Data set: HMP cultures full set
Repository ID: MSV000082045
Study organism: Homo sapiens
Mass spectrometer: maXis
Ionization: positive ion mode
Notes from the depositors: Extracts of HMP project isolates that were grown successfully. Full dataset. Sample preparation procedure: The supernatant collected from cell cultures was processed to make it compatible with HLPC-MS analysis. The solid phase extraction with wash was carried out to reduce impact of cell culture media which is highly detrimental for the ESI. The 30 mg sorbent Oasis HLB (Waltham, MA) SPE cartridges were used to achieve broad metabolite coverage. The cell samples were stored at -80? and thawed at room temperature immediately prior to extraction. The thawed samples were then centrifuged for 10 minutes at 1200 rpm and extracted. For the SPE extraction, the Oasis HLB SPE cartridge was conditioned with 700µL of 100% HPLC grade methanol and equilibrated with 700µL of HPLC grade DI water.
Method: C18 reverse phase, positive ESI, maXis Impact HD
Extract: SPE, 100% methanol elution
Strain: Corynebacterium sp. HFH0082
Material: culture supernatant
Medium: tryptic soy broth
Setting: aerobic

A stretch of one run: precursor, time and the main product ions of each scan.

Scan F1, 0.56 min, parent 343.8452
84.073:72,
110.066:100,
115.081:11,
116.066:11,
120.076:22,
129.098:45,
130.081:27,
147.109:29,
184.106:9,
217.131:18,
226.126:10,
226.153:11,
240.126:28,
244.164:83,
245.165:11,
266.160:14,
274.151:9,
288.150:28,
320.151:22,
322.846:31,
323.179:13,
343.845:59

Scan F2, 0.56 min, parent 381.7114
84.037:5,
84.073:7,
91.047:10,
101.065:4,
119.044:11,
129.062:4,
129.098:27,
136.071:100,
137.075:8,
147.040:9,
181.095:16,
215.137:23,
239.148:10,
240.134:13,
257.160:3,
291.174:3,
292.128:6,
343.234:5,
364.686:4,
373.198:4,
381.711:6

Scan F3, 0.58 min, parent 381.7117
84.037:8,
84.074:8,
91.048:12,
101.065:4,
110.065:4,
119.044:9,
129.062:5,
129.098:27,
136.071:100,
137.074:8,
147.040:11,
181.095:15,
215.137:21,
239.150:10,
240.133:12,
257.158:3,
291.174:4,
292.129:7,
343.235:5,
367.209:3,
373.199:5,
381.712:8

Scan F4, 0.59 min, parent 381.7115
84.037:10,
84.073:10,
91.047:9,
101.067:4,
110.065:12,
119.044:9,
120.076:6,
129.061:6,
129.097:32,
136.071:100,
137.075:11,
147.040:7,
181.095:12,
215.137:21,
239.150:12,
240.134:16,
257.159:4,
291.174:4,
292.127:6,
343.237:5,
373.203:4,
381.716:7

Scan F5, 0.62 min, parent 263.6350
83.053:7,
84.037:100,
84.075:10,
86.090:73,
87.094:8,
102.050:12,
110.066:94,
111.070:7,
126.052:6,
129.099:7,
141.065:9,
143.116:7,
147.110:9,
157.130:41,
169.060:8,
199.112:9,
209.102:8,
210.103:11,
227.113:66,
228.118:7,
244.164:34,
251.150:9

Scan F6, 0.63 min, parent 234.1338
84.035:9,
84.074:8,
86.090:25,
107.044:57,
110.066:100,
111.068:6,
116.064:17,
119.044:8,
129.062:22,
130.060:7,
136.072:32,
137.075:6,
156.073:29,
162.088:10,
166.060:30,
169.131:12,
178.127:8,
187.142:6,
193.134:9,
207.114:10,
223.150:13,
225.125:6

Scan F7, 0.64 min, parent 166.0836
103.048:6,
120.076:100,
121.079:10,
139.083:20,
149.057:3,
166.084:24

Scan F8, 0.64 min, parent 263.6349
84.037:31,
84.074:29,
86.090:100,
87.090:6,
102.050:8,
104.046:9,
110.066:69,
120.076:7,
129.098:29,
130.084:9,
144.077:14,
147.110:19,
157.130:99,
158.135:8,
171.110:16,
185.126:20,
219.115:13,
226.159:10,
227.113:24,
244.165:69,
245.167:6,
247.107:12

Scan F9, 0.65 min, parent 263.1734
84.038:21,
84.074:84,
86.089:92,
90.048:9,
98.056:9,
104.046:12,
110.066:100,
111.071:11,
126.051:8,
129.097:23,
130.082:9,
136.074:10,
144.078:11,
147.110:17,
156.072:18,
157.131:67,
210.101:7,
219.109:11,
226.153:10,
227.112:27,
244.165:46,
251.147:7

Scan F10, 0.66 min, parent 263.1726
83.053:11,
84.073:56,
86.089:100,
102.049:21,
104.046:11,
110.066:71,
120.075:19,
129.098:36,
130.079:19,
136.073:17,
144.075:12,
147.108:20,
156.072:26,
157.128:77,
158.132:7,
166.061:7,
219.114:8,
226.148:7,
227.112:40,
240.795:7,
244.164:89,
245.172:20

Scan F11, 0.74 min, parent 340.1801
84.037:12,
86.090:18,
101.064:8,
110.066:100,
115.081:8,
130.045:16,
147.073:42,
155.089:35,
186.086:6,
221.101:7,
227.102:38,
244.128:81,
245.132:9,
249.098:17,
260.113:7,
266.124:42,
267.127:6,
288.109:18,
299.171:7,
305.135:15,
323.146:49,
324.148:7

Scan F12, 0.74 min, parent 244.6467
84.073:69,
85.058:5,
85.077:6,
86.090:9,
101.101:7,
104.048:14,
110.066:4,
115.085:4,
116.066:5,
120.075:74,
121.080:6,
129.097:43,
130.082:30,
130.102:8,
147.108:52,
148.111:4,
179.125:5,
181.093:9,
217.132:100,
218.135:17,
226.153:20,
227.148:6

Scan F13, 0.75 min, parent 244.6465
84.073:80,
85.058:3,
85.077:4,
86.090:5,
101.101:7,
103.049:5,
104.047:4,
115.080:10,
116.066:5,
120.075:71,
121.078:7,
129.098:30,
130.081:34,
147.109:58,
158.095:5,
209.128:6,
217.132:100,
218.135:16,
226.153:19,
227.140:5

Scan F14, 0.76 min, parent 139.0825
94.058:2,
96.061:4,
108.062:5,
109.070:15,
111.049:2,
121.071:53,
122.074:3,
139.082:100

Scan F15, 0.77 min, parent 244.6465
84.074:71,
85.078:3,
86.088:6,
101.102:9,
115.081:9,
116.065:6,
120.075:73,
121.078:6,
129.098:41,
130.082:40,
131.084:7,
147.074:4,
147.109:62,
148.112:9,
158.095:5,
217.132:100,
218.134:16,
226.154:15,
227.139:6

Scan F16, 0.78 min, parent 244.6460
84.074:76,
85.058:3,
86.090:5,
98.054:4,
101.101:8,
103.049:7,
115.081:11,
116.064:5,
120.076:82,
121.078:7,
129.097:51,
130.081:40,
147.074:3,
147.108:55,
148.112:4,
158.093:4,
213.130:4,
217.132:100,
218.134:21,
226.153:23,
227.137:6

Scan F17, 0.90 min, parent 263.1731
84.074:12,
86.089:86,
110.066:8,
120.076:13,
129.100:14,
130.053:9,
130.080:14,
132.076:26,
133.079:10,
144.075:35,
147.109:25,
157.131:59,
158.131:20,
159.088:69,
171.107:21,
185.117:18,
226.154:9,
244.165:81,
245.092:100,
245.126:9,
245.170:16,
246.092:12

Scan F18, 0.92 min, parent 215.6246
84.037:44,
84.074:94,
86.089:26,
111.087:10,
115.081:31,
129.098:23,
130.060:95,
131.064:12,
143.072:10,
144.078:12,
146.059:22,
147.069:13,
157.130:25,
159.088:48,
160.093:10,
169.073:13,
173.088:20,
181.135:10,
184.108:58,
185.126:13,
188.069:100,
189.071:11

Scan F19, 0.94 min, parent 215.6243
84.037:16,
84.073:100,
85.078:6,
86.090:10,
115.081:21,
118.061:12,
125.066:6,
129.096:8,
130.043:16,
130.062:94,
132.075:9,
144.077:9,
146.055:9,
159.089:26,
160.089:7,
170.062:10,
173.090:22,
184.107:23,
187.085:10,
188.065:65,
189.073:14,
209.131:12

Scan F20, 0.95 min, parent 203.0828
99.050:8,
118.059:5,
127.083:12,
142.060:4,
143.070:4,
144.076:4,
146.055:7,
155.078:100,
156.081:7,
188.068:25,
203.083:7

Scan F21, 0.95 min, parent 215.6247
84.038:4,
84.073:100,
86.087:4,
115.080:7,
129.097:12,
130.060:58,
131.065:6,
132.074:8,
142.062:5,
144.075:6,
146.057:18,
154.071:3,
159.089:13,
169.135:3,
170.055:12,
173.089:6,
184.107:38,
188.067:26,
205.091:4,
207.110:5,
208.143:5,
209.125:8

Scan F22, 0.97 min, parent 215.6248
84.074:100,
86.090:9,
98.053:7,
101.102:6,
115.050:10,
115.082:12,
117.055:5,
118.057:6,
129.098:8,
130.060:71,
131.065:8,
142.062:6,
144.078:5,
146.055:12,
159.089:21,
170.056:9,
173.089:14,
174.093:5,
184.106:44,
188.068:42,
209.129:14,
214.122:4

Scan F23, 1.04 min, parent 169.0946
82.058:7,
98.052:4,
99.050:17,
113.102:22,
114.090:4,
126.087:9,
141.098:100,
142.101:9,
143.116:8,
169.093:51

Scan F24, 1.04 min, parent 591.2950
110.066:22,
129.097:9,
157.094:5,
178.131:11,
185.089:4,
223.154:22,
224.154:3,
239.148:5,
240.134:5,
251.149:14,
332.145:33,
333.150:7,
361.198:3,
424.712:3,
425.723:4,
474.252:7,
474.753:4,
517.764:7,
518.267:5,
582.289:4,
582.789:3,
591.294:100

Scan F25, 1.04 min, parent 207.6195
84.037:64,
84.072:14,
86.090:21,
101.062:12,
110.067:8,
115.083:9,
116.093:8,
119.059:12,
119.077:8,
121.085:7,
127.079:7,
130.044:100,
143.113:24,
143.994:7,
144.072:15,
152.068:7,
156.075:12,
162.045:8,
176.104:14,
188.068:8,
189.066:19,
190.031:7

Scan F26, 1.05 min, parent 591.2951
84.074:4,
86.091:3,
110.066:17,
129.098:6,
157.091:4,
178.132:12,
185.089:4,
223.154:20,
235.092:5,
240.133:4,
244.131:3,
251.151:10,
332.145:33,
333.151:5,
361.198:7,
424.716:4,
474.256:9,
517.766:7,
518.272:4,
582.291:6,
582.789:4,
591.295:100

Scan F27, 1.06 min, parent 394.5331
84.037:90,
84.074:24,
86.089:24,
102.049:42,
110.066:100,
129.098:21,
130.045:54,
136.072:20,
148.057:73,
167.079:15,
178.132:44,
199.071:12,
217.079:11,
223.155:61,
235.092:11,
240.134:10,
251.151:34,
309.181:17,
361.201:14,
376.190:57,
376.692:14,
379.210:9

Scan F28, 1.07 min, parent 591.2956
110.067:15,
129.098:6,
138.062:3,
157.094:6,
178.133:15,
185.090:4,
223.154:20,
224.157:4,
235.092:6,
239.150:3,
240.134:5,
244.128:4,
251.151:12,
332.145:31,
333.151:6,
361.200:5,
424.716:4,
425.727:3,
426.230:3,
474.255:6,
517.770:4,
591.296:100

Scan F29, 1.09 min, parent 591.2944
110.066:21,
129.097:11,
148.058:4,
178.130:19,
223.155:23,
224.156:3,
235.091:7,
239.149:5,
240.134:5,
244.129:5,
251.150:13,
265.154:3,
332.145:28,
333.148:5,
361.194:5,
474.256:7,
474.746:3,
517.770:5,
518.269:4,
582.291:3,
582.792:5,
591.295:100

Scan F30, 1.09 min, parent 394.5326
84.037:58,
84.074:34,
86.090:16,
102.049:63,
110.065:100,
115.081:14,
120.078:13,
129.097:24,
130.045:56,
136.071:18,
138.062:14,
148.056:100,
167.079:13,
178.131:31,
223.153:65,
240.131:20,
244.130:23,
245.129:29,
251.149:22,
376.190:52,
376.692:13,
392.205:26

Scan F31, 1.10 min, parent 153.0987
83.050:2,
95.055:1,
107.051:3,
110.080:2,
121.071:2,
122.079:12,
123.086:37,
124.089:3,
134.079:1,
135.087:43,
136.090:5,
136.115:1,
153.098:100

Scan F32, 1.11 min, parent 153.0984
80.045:2,
81.050:1,
94.058:1,
107.054:2,
108.075:1,
109.068:2,
110.075:2,
119.053:2,
121.073:3,
122.076:5,
123.085:41,
124.088:4,
125.066:2,
135.087:42,
136.088:4,
153.099:100

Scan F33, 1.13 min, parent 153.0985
79.048:1,
83.052:1,
94.055:1,
98.041:1,
106.988:1,
107.054:4,
110.076:2,
120.057:1,
122.078:11,
123.086:32,
124.109:1,
125.031:1,
125.069:1,
133.075:1,
135.087:35,
136.090:2,
140.044:1,
153.099:100

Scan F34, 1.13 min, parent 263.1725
84.075:8,
86.089:82,
91.048:23,
110.064:22,
116.065:11,
126.049:9,
129.097:14,
130.062:11,
130.081:8,
147.110:19,
156.072:12,
157.130:78,
158.132:16,
167.117:7,
171.108:16,
175.084:34,
185.127:10,
203.081:29,
226.155:8,
244.165:56,
245.091:100,
246.091:22

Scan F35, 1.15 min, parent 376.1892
84.036:26,
86.088:40,
120.075:44,
125.066:20,
129.097:44,
130.044:21,
136.070:19,
153.098:26,
171.108:27,
181.094:26,
205.114:37,
217.099:22,
229.153:41,
233.125:33,
245.092:18,
261.122:21,
267.127:30,
270.179:23,
276.136:20,
312.191:95,
358.178:42,
376.192:100

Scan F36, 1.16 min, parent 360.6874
84.038:8,
84.073:7,
86.090:54,
110.066:69,
116.065:100,
120.077:9,
129.096:26,
144.074:10,
156.076:11,
171.057:12,
199.178:48,
226.118:13,
227.177:22,
247.127:18,
251.153:8,
253.123:8,
289.157:19,
332.091:20,
355.163:14,
358.173:17,
359.180:9,
360.687:95

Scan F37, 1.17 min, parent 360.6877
84.037:27,
84.073:27,
86.089:47,
110.066:84,
116.065:100,
120.075:13,
129.098:75,
144.075:13,
175.107:11,
176.117:17,
199.174:20,
226.123:19,
235.121:14,
239.152:12,
253.130:11,
281.164:11,
289.154:32,
303.153:20,
314.083:13,
332.093:29,
333.095:12,
360.685:69

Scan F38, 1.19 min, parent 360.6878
84.035:10,
84.074:25,
86.088:15,
110.066:50,
116.065:100,
117.067:6,
129.097:32,
136.072:6,
156.071:15,
175.103:7,
176.112:11,
181.058:7,
209.092:7,
226.115:10,
244.128:10,
253.123:10,
289.156:21,
303.155:17,
308.138:9,
332.092:16,
359.183:8,
360.688:65

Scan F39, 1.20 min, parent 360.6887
84.037:11,
84.074:22,
86.089:15,
110.065:53,
116.066:100,
129.099:31,
152.077:7,
156.070:9,
157.131:5,
175.109:5,
235.117:5,
244.127:11,
251.150:7,
253.131:8,
281.164:5,
289.158:48,
303.160:11,
312.164:6,
332.095:9,
351.685:7,
359.180:5,
360.688:90

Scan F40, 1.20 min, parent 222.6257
84.037:100,
85.035:12,
86.091:39,
115.080:31,
116.077:9,
117.069:9,
122.054:9,
125.068:11,
128.029:9,
128.098:10,
130.045:88,
131.045:19,
132.074:16,
134.089:10,
153.044:11,
160.097:9,
169.128:10,
173.127:56,
174.127:14,
185.065:10,
199.127:10,
201.118:29

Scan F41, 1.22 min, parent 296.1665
84.038:16,
84.074:15,
86.089:24,
88.033:15,
101.018:11,
105.061:10,
109.069:13,
110.065:100,
112.081:13,
115.080:25,
116.065:36,
120.074:14,
129.096:21,
130.047:10,
136.060:16,
138.087:13,
214.149:12,
225.141:10,
226.118:35,
248.139:11,
253.129:17,
296.166:14

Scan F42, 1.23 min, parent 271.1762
84.037:5,
86.089:100,
87.092:5,
110.063:4,
116.064:4,
120.076:3,
127.082:12,
130.061:3,
136.073:5,
143.114:12,
155.079:9,
158.086:4,
169.130:5,
171.110:5,
175.118:17,
186.121:42,
254.155:4,
257.156:5,
271.172:6

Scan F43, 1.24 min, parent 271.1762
86.089:100,
87.094:7,
116.066:5,
127.082:15,
143.113:14,
155.079:12,
157.106:3,
169.129:6,
171.111:8,
175.116:18,
186.121:51,
215.140:4,
257.160:4

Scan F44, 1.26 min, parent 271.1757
86.089:100,
87.093:6,
116.064:4,
127.082:15,
143.113:8,
155.078:10,
169.133:5,
171.110:9,
175.117:21,
186.122:44,
226.153:3

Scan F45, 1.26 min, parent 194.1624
121.070:7,
122.079:20,
133.071:6,
135.085:10,
136.090:3,
139.084:11,
148.096:5,
177.136:100,
178.139:10,
194.163:93

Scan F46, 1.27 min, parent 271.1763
86.090:100,
87.092:7,
127.081:11,
143.114:11,
155.076:7,
156.075:3,
158.090:3,
169.130:4,
171.111:8,
175.117:12,
186.122:40

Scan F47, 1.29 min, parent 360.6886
84.038:4,
84.074:13,
86.090:10,
110.066:48,
116.065:100,
117.068:5,
129.098:26,
156.076:4,
176.116:6,
226.114:4,
235.119:4,
239.142:5,
251.150:6,
253.129:4,
289.158:30,
303.154:10,
312.163:4,
355.162:6,
360.689:83

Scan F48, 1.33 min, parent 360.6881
84.038:7,
84.073:12,
86.089:9,
110.066:48,
116.065:100,
117.067:5,
129.098:31,
156.073:3,
166.059:5,
176.115:8,
181.058:4,
226.117:4,
235.119:6,
239.143:4,
251.148:6,
253.130:5,
289.159:34,
303.155:12,
312.162:4,
355.162:5,
360.689:97

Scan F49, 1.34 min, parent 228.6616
84.074:76,
85.068:3,
86.089:39,
101.101:17,
116.065:100,
117.069:6,
129.098:87,
130.098:6,
131.102:3,
138.122:6,
157.131:11,
183.147:13,
197.162:13,
200.173:6,
201.176:4,
209.128:3,
210.159:7,
211.139:5

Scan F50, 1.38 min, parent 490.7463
84.074:4,
110.065:10,
116.065:14,
129.097:10,
217.132:4,
226.117:3,
229.154:4,
244.128:8,
245.128:7,
341.184:5,
360.688:100,
361.190:38,
361.690:9,
488.251:5

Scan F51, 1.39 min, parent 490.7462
84.074:4,
110.066:10,
116.065:14,
120.077:5,
129.098:9,
217.130:5,
244.128:8,
245.128:8,
261.122:4,
341.183:7,
360.688:100,
361.190:38,
361.691:7,
488.253:7

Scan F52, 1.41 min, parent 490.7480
84.075:7,
110.065:11,
116.066:14,
120.077:10,
129.098:8,
147.073:4,
217.132:11,
244.129:16,
245.126:18,
289.161:5,
341.181:16,
342.184:4,
360.688:100,
361.190:33,
361.693:7,
488.249:17

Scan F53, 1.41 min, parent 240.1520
83.054:4,
86.090:97,
95.054:9,
98.054:7,
110.066:38,
111.060:4,
116.066:5,
120.078:4,
121.089:5,
156.073:100,
157.078:9,
166.060:4,
177.017:4,
181.086:6,
185.109:4,
197.124:6,
199.210:4,
207.120:5,
211.142:6,
228.181:5,
235.118:19,
240.154:5

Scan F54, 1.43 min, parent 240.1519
84.051:6,
84.072:9,
86.089:100,
87.091:13,
110.066:40,
119.043:6,
128.105:6,
129.100:13,
136.072:6,
145.099:6,
152.019:5,
156.071:60,
157.078:12,
166.059:27,
183.145:6,
190.134:10,
199.178:17,
211.141:8,
223.153:13,
234.119:9,
235.094:7,
235.120:38

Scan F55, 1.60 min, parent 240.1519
83.053:8,
85.034:5,
86.089:100,
87.092:4,
88.947:4,
93.036:15,
110.065:75,
111.068:9,
116.069:15,
121.075:7,
129.096:8,
165.026:5,
166.020:5,
166.058:36,
167.051:8,
210.100:5,
212.147:8,
223.153:13,
231.244:6,
234.118:9,
235.121:6,
240.153:8

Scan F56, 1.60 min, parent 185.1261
86.089:23,
87.093:3,
101.062:2,
112.104:9,
113.070:3,
114.021:3,
114.088:9,
114.105:4,
115.958:2,
122.094:3,
128.058:4,
129.065:3,
133.972:2,
140.028:3,
140.102:36,
142.119:2,
145.104:2,
148.957:2,
151.959:3,
156.128:4,
168.055:3,
185.126:100

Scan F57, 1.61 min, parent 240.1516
82.046:3,
86.089:100,
87.091:3,
95.055:4,
110.066:69,
111.064:5,
116.067:5,
120.049:4,
120.079:4,
150.077:3,
156.072:7,
166.058:27,
178.132:7,
207.164:3,
223.153:17,
234.124:27,
235.115:12

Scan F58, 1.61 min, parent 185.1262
84.036:3,
84.953:3,
86.090:28,
97.987:2,
98.052:3,
110.064:2,
112.107:3,
113.102:3,
114.081:6,
130.051:2,
133.084:2,
138.109:2,
138.989:2,
140.107:23,
141.107:2,
146.959:2,
156.114:3,
157.130:5,
167.067:2,
177.976:2,
181.947:2,
185.126:100

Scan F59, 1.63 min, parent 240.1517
83.052:8,
86.089:100,
95.054:10,
110.065:33,
111.069:5,
116.063:7,
156.075:6,
166.059:26,
167.058:3,
178.126:10,
179.149:3,
202.102:4,
207.160:4,
223.153:10,
224.162:3,
234.124:9

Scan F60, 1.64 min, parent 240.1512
83.053:12,
86.090:100,
106.038:6,
109.034:6,
110.065:72,
115.083:5,
116.064:5,
125.104:5,
137.094:6,
156.078:10,
166.056:33,
167.066:8,
178.130:20,
180.113:7,
189.025:5,
190.129:14,
206.150:8,
223.078:5,
223.153:13,
229.168:7,
234.125:13,
235.118:28

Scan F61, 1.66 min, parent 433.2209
84.039:4,
86.085:1,
112.084:2,
116.065:3,
120.076:25,
121.078:1,
129.099:1,
130.092:1,
136.071:1,
138.049:1,
156.076:1,
158.089:6,
159.088:1,
175.116:4,
186.089:3,
190.099:2,
223.112:2,
231.112:8,
235.097:1,
336.187:2,
416.185:1,
433.221:100

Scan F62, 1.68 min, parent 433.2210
84.035:3,
86.090:2,
112.081:2,
116.067:12,
120.075:27,
121.077:2,
129.100:2,
130.081:2,
136.073:2,
158.088:6,
159.090:4,
175.114:7,
186.092:3,
223.106:4,
229.158:3,
231.113:9,
232.120:2,
237.110:2,
263.140:2,
391.205:4,
416.195:2,
433.222:100

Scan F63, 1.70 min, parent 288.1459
84.037:82,
84.072:15,
86.089:29,
98.053:16,
101.065:23,
103.050:15,
106.045:28,
110.065:32,
116.065:100,
120.077:65,
129.097:19,
143.113:63,
156.071:14,
171.107:21,
186.089:11,
188.070:13,
207.114:11,
217.080:34,
217.135:29,
245.129:35,
257.144:11,
271.126:13
